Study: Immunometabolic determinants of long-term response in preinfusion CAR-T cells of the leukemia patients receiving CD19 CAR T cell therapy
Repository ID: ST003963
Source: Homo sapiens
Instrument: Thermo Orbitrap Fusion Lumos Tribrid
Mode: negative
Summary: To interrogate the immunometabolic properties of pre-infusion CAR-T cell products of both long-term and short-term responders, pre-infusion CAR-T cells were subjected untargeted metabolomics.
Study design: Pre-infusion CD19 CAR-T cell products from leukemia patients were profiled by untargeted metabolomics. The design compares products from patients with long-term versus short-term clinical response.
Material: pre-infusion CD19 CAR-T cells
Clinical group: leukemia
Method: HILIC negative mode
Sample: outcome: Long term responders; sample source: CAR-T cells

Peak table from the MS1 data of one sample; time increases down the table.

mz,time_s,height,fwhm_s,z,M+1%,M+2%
112.999,281,2.7e5,3,-,-,-
91.030,281,1.3e5,243,-,-,-
92.025,281,2.2e5,6,-,-,-
136.028,281,6.5e4,15,-,-,-
217.034,281,5.0e4,14,-,-,-
243.006,281,4.3e4,102,-,-,-
293.052,281,3.2e4,9,-,-,-
135.037,282,6.2e4,10,-,-,-
201.683,282,6.0e4,4,-,-,-
202.110,282,2.7e4,13,-,-,-
202.472,283,4.5e4,14,-,-,-
135.037,283,4.4e4,5,-,-,-
259.119,283,3.5e4,111,-,-,-
761.583,284,1.7e5,4,1,47,13
425.124,284,7.8e4,45,-,-,-
687.545,284,3.8e4,4,-,-,-
764.557,284,3.7e4,5,1,47,-
115.040,284,2.6e5,8,-,-,-
121.030,287,2.5e5,52,-,-,-
272.883,287,8.0e4,19,-,-,-
202.089,289,2.0e5,10,-,-,-
313.931,289,1.0e5,11,-,-,-
202.058,290,6.9e4,3,-,-,-
278.000,290,5.1e4,14,-,-,-
115.040,290,2.6e5,5,-,-,-
235.953,290,1.8e5,23,-,-,-
165.075,290,7.6e4,16,-,-,-
193.070,290,6.3e4,16,-,-,-
248.080,291,4.1e4,5,2,29,-
112.999,291,2.8e5,6,-,-,-
582.378,292,8.8e4,3,1,23,-
508.341,292,2.9e4,2,-,-,-
464.315,293,5.1e4,3,-,-,-
112.999,293,2.8e5,2,-,-,-
91.030,294,1.2e5,17,-,-,-
554.346,294,1.2e5,3,1,27,-
480.310,294,8.0e4,10,1,22,-
436.283,295,3.0e4,4,-,-,-
112.999,296,3.0e5,4,-,-,-
115.040,296,2.6e5,10,-,-,-
